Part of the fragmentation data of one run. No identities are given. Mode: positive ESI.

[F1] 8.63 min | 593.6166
309.3273:21 310.3103:100 311.3140:29 327.3359:17 328.3405:5

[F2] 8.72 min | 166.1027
84.0430:12 107.0576:5 124.0861:100 125.0704:11 125.0875:7 148.0875:13 149.1086:4

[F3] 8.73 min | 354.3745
121.0997:41 127.1096:54 156.1385:57 190.8920:43 191.8998:54 199.9980:57 226.0704:48 267.1952:39 279.2288:41 284.2904:100 285.2652:67 291.1985:61 293.2657:43 331.2962:63 335.3360:46 338.3475:89 350.2429:41 352.1568:52

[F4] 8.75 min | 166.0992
82.0271:4 83.0615:5 84.0460:9 124.0859:72 125.0851:11 166.0974:100

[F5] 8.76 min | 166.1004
82.0621:4 83.0618:3 84.0399:4 123.0782:2 124.0868:58 125.0766:3 125.0901:7 148.0841:3 149.0937:4 149.1286:3 166.0984:100

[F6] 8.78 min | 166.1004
83.0608:6 124.0869:84 125.0702:11 166.0969:100

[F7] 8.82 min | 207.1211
122.0683:5 124.0861:8 125.0743:5 142.0815:5 148.0835:8 149.0687:5 150.0680:13 164.0836:7 165.0863:4 165.1140:74 166.0962:12 166.1176:10 176.1183:4 189.1436:6 207.1231:100

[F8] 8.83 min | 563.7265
77.0579:21 81.0324:18 110.0721:22 117.0917:22 175.1359:37 244.1632:35 248.1591:21 281.2919:34 282.2813:100 306.7070:18 310.3092:78 327.3331:29 351.1871:21 514.2247:20 558.4336:19 560.3895:20 561.3208:67 561.5165:20

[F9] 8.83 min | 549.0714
79.0648:11 88.0470:13 99.0795:15 101.0931:10 117.0927:100 145.0956:11 146.1100:29 169.0400:13 175.1342:58 209.0488:10 211.0452:13 233.0177:10 233.1756:14 282.2726:22 295.2746:11 313.2842:16 427.1916:13 547.3796:29

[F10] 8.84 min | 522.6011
130.0993:61 157.1004:58 170.0355:44 208.9199:75 223.0635:79 225.0624:54 239.0920:44 250.2256:60 463.3976:60 472.2906:46 487.2457:51 503.1025:46 507.3705:83 507.4174:74 508.4204:56 509.3952:81 511.8843:49 520.5939:100

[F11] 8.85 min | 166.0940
124.0869:69 125.0811:3 125.1286:5 166.0959:100

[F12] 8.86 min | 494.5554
98.9865:100 121.0145:30 124.0880:33 137.0050:25 143.0544:28 159.0657:26 159.1181:33 194.9961:37 257.0155:37 257.0692:33 267.1720:29 297.1637:27 397.4008:32 421.2751:26 435.3639:27 447.2156:29 475.2977:37 492.4385:37

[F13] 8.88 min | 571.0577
81.0330:7 85.1022:9 101.0730:7 139.1070:6 152.0030:7 157.1042:7 233.1730:8 255.1627:9 299.0427:7 300.2688:10 301.1411:7 301.2027:6 311.2841:7 388.3115:7 407.1982:7 529.3216:6 565.4434:7 571.0514:100

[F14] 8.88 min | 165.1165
84.0449:16 124.0865:100 125.0916:5 146.0216:5 148.0856:12 165.1141:25

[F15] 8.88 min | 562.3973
81.0309:30 175.0995:11 175.1308:19 187.1261:11 226.0780:11 237.1773:10 273.1862:16 282.2806:100 283.2849:13 299.3068:16 300.2882:12 309.3265:22 310.3085:45 331.2026:11 475.8310:10 559.3846:55 559.5224:13 560.3729:21

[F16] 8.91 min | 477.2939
98.9836:100 153.0052:9 221.1155:8 253.0460:32 254.0375:9 267.1693:15 285.1777:7 309.1076:27 334.1504:7 365.1598:13 366.1802:16 419.2345:10 421.2272:24 435.3823:8 459.0135:9 475.3959:14 475.5069:8 477.2931:21

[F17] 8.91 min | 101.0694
100.0747:12 100.1144:4 101.0703:100 101.3673:3

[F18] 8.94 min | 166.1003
84.0429:4 124.0871:83 125.0735:10 125.0903:6 148.0847:4 150.0655:3 166.0970:100

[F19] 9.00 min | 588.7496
87.0452:23 173.1197:15 181.9661:16 186.1212:17 188.9745:16 215.1434:14 233.1722:16 245.9481:36 309.3295:21 310.3081:66 325.2314:16 526.8793:19 558.0201:100 559.0266:28 565.5947:16 573.3806:28 586.0427:77 587.0571:21

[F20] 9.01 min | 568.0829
87.0392:14 99.0793:13 108.0856:16 117.0896:34 133.0867:13 175.1350:33 233.1710:19 281.2937:18 282.2781:69 284.2877:14 291.2197:15 299.3059:40 310.3094:100 327.3370:14 371.2429:13 565.3389:14 565.5687:61 566.5593:17

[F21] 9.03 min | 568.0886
99.0795:13 117.0904:89 137.1064:11 175.1368:52 176.1348:13 204.1533:16 227.1955:13 233.1731:22 266.2822:26 282.2782:42 283.2804:34 284.2885:18 299.3038:28 310.3120:100 311.3141:31 327.3385:12 565.5657:77 566.5742:17

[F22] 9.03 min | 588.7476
87.0438:16 186.1247:30 191.9594:25 233.1720:17 244.1640:21 266.9281:18 273.1915:15 291.2196:20 310.3112:36 363.0638:15 371.9658:22 393.9655:16 531.2460:15 558.0261:71 559.0161:36 583.0809:14 586.0425:100 587.0335:14

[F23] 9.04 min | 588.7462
81.0694:19 117.0901:35 161.1305:17 169.0936:19 175.1324:21 182.9659:14 204.1451:19 215.1461:20 219.0767:14 267.1778:18 310.3080:66 388.2417:17 447.2893:25 476.0074:15 558.0103:40 586.0505:100 586.7742:15 587.0648:21

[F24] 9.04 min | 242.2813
85.1022:5 185.0592:2 242.2843:100

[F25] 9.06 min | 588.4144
81.0281:12 117.0914:19 156.0997:14 158.1212:12 175.1316:13 186.1193:11 234.1503:11 244.1722:11 247.8275:14 250.0328:12 282.1928:11 310.3100:43 313.1889:12 329.1927:11 420.1303:17 467.3173:13 558.0131:50 586.0471:100

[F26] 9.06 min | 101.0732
100.0732:18 101.0313:4 101.0481:4 101.0712:100 101.1095:4

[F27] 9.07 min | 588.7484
171.0009:18 185.1253:20 186.1234:23 228.8194:26 244.1632:20 254.0573:26 273.1987:24 287.9495:24 310.3136:38 420.1269:22 475.9841:19 558.0173:100 559.0201:25 573.0875:21 583.9758:17 586.0513:80 586.5645:19 587.0532:23

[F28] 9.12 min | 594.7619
99.0814:7 115.0750:8 138.0680:8 150.0482:9 153.0893:7 175.1308:7 181.0553:8 186.1234:7 233.1715:17 257.9211:7 276.1699:13 309.3262:21 310.3140:100 311.3154:39 331.2346:7 374.9045:10 447.3008:9 592.5118:7

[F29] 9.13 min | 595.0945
82.0259:6 117.0909:31 124.1223:6 146.1133:8 186.1214:6 197.1156:6 251.1775:6 270.2765:6 299.3123:7 309.3235:19 310.3138:100 311.3159:13 327.3394:23 328.3427:14 331.7231:6 591.7299:6 593.3228:12 593.4989:15

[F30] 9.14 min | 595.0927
89.0610:15 117.0905:25 118.0909:17 124.0829:10 175.1338:25 190.8960:11 234.1853:14 244.1856:9 273.1555:8 309.3288:10 310.3127:100 311.3102:16 327.3414:18 329.2464:12 338.3428:8 552.4418:10 591.8932:10 592.4897:10

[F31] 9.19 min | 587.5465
108.0859:4 117.0907:21 119.0967:4 124.0008:4 146.1103:11 156.0565:4 175.1311:17 186.1163:4 232.0685:4 233.1745:20 309.2198:5 343.7011:4 407.3054:4 558.0057:12 563.7292:4 584.4280:4 585.5765:5 587.5504:100

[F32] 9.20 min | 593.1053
99.0801:12 108.0891:10 117.0886:47 118.0959:17 175.1320:37 215.1521:13 233.1702:17 234.1752:10 239.0075:10 244.1621:16 259.8534:10 273.1933:10 291.2165:15 310.3102:100 311.3138:22 327.3415:15 468.1908:10 590.4071:24

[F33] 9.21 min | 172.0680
85.0393:6 88.0766:6 111.0896:7 112.0816:7 130.0598:100 130.1243:7 131.0615:15

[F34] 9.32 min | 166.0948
83.0621:3 84.0430:3 124.0871:52 125.0802:3 150.0673:3 166.0971:100

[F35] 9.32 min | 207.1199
81.0708:5 83.0636:10 94.0330:5 124.0857:11 125.0700:4 134.0698:7 140.0752:7 148.0850:37 149.0656:4 150.0670:25 165.0740:6 165.1130:87 166.1047:22 167.1032:5 190.0565:6 207.1211:100

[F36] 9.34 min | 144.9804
85.0392:5 87.0160:5 101.0734:6 104.0446:40 121.9661:100 129.0277:4 131.9637:19 144.9820:17

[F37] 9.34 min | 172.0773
88.0743:8 113.0362:5 126.1034:5 127.0841:4 130.0610:100 131.0621:6

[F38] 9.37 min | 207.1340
83.0615:9 124.0892:25 125.0851:9 131.0723:8 136.0875:10 138.1320:10 148.0874:49 149.0894:21 150.0648:7 165.1115:100 166.0962:59 167.0224:10 190.0974:7

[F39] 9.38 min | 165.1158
84.0469:8 124.0864:100 125.0840:5 148.0854:4 165.1134:23

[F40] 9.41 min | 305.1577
151.0122:4 173.0168:6 197.0687:4 200.1105:5 201.0544:5 219.1212:4 236.8608:5 281.0856:4 288.2344:6 303.1391:10 305.1584:100

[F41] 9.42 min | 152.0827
91.0577:62 97.0639:63 110.0766:38 111.0689:58 111.0923:100 124.0850:100 135.0443:52 135.0716:50 137.1057:60

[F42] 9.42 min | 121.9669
95.1000:16 121.9676:100

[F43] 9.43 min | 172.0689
129.0341:10 130.0602:100 131.0573:8

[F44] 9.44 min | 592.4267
81.0309:6 175.1304:6 189.1396:11 190.0203:7 233.1741:6 239.1481:9 251.9404:7 261.2320:8 309.3252:9 310.3049:17 326.8840:10 328.3401:8 415.2318:8 589.4072:8 589.5493:15 590.4111:7 590.6353:6 592.4265:100

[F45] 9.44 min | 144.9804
85.0381:4 87.0208:5 104.0453:27 121.9654:100 122.9674:6 130.0255:4 131.9604:13 144.9822:15

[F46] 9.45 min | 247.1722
120.0779:7 124.0849:100 125.0907:5 148.0857:11 155.9685:8 165.1072:5 176.0815:12 200.0811:9 206.1056:6

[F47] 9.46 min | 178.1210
94.0627:9 96.0570:19 119.0473:25 120.0525:4 137.0926:9 162.1006:6 178.1214:100

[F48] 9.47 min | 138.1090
79.0220:52 85.0397:58 97.0754:50 121.0798:100 122.0716:44

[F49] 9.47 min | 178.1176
102.9471:33 119.0496:100 137.0904:82 159.0902:57 161.1065:96

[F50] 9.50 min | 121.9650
95.0601:53 121.9681:100

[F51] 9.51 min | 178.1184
91.0534:32 119.0486:100 122.0844:29 125.0704:41 155.9772:54

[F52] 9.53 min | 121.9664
77.0243:17 79.0548:13 80.9482:17 107.0735:20 121.9659:100

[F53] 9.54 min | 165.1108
84.0449:5 124.0864:100 125.0852:4 148.0901:7 165.1112:32

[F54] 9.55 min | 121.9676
96.0814:27 121.9660:100

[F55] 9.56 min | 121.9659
121.0483:14 121.9654:100 122.0495:21 122.0960:50

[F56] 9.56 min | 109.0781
92.0477:4 109.0753:100

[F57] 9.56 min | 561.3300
87.0441:9 143.0609:6 225.2269:10 282.2830:38 283.2863:9 299.3098:7 310.3132:53 435.2441:7 445.1538:9 458.2922:8 499.3905:7 543.5450:8 558.3904:7 559.3232:11 559.3801:100 559.4526:9 559.5206:31 561.3248:76

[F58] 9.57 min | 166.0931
84.0435:3 124.0863:57 125.0739:4 148.0887:3 166.0969:100

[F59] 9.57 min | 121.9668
81.0687:9 82.0652:17 96.0805:15 105.0721:10 121.9654:100

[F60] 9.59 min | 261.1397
90.9775:82 117.0434:68 150.0659:65 175.1348:59 201.1061:62 203.1263:65 211.1275:74 218.1044:88 219.1075:62 223.1215:100 244.1452:53

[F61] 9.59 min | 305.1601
91.0527:21 92.0578:6 155.9599:5 170.0361:6 212.2262:4 244.1039:5 259.1312:3 303.0967:5 303.1349:10 303.1922:5 305.1562:100

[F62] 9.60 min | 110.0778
84.0533:100

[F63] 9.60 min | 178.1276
91.0570:26 108.0874:37 117.0675:23 119.0483:100 120.0791:28 136.0876:46 138.0991:28 162.1115:27

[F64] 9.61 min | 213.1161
136.0770:7 165.1056:5 176.1366:5 213.1125:100

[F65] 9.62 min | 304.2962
91.0548:15 96.0604:12 123.0775:15 127.0368:15 130.0798:12 150.0566:13 153.0021:16 177.0511:20 190.0129:19 190.0570:18 212.2360:29 236.9862:15 237.0653:19 302.3031:19 304.2977:100

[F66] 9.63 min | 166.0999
84.0443:3 124.0871:46 125.0869:5 149.0797:2 166.0977:100

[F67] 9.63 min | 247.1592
124.0865:100 125.0910:10 148.0854:11 165.1130:6

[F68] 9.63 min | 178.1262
93.0682:94 95.0587:100 96.0874:94 110.0605:65 119.0463:76 120.0446:100 120.0576:82 121.0895:79 124.0391:71 131.0703:74 138.0914:79 147.0553:100 161.1020:76

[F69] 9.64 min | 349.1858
93.0307:8 122.0376:6 151.0034:6 164.1201:12 179.0291:9 181.0844:9 215.1875:13 240.1201:10 245.0713:7 305.9298:10 306.1706:7 319.1255:7 330.2473:6 347.1805:6 347.2109:5 349.1855:100

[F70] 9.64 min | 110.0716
108.8471:3 109.0518:5 109.0748:66 110.0720:100 110.0931:5

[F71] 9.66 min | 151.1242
77.0367:32 107.0573:33 109.0713:35 110.0600:46 123.0941:56 124.0853:100

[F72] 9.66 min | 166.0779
124.0868:100 125.0707:9 125.0882:7

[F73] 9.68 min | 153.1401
84.0630:7 95.0575:8 99.0876:9 108.0554:8 109.1041:5 123.0745:12 124.0860:6 125.0814:9 125.1061:8 126.0887:9 135.0595:7 136.0727:7 153.1388:100

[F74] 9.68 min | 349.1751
160.0884:91 251.1587:100 263.1493:62 267.1785:62 289.2359:56 347.1946:74

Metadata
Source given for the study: Homo sapiens
Acquired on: maXis
Study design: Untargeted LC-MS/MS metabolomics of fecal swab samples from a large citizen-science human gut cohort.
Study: AmericanGut3K dataset
Accession: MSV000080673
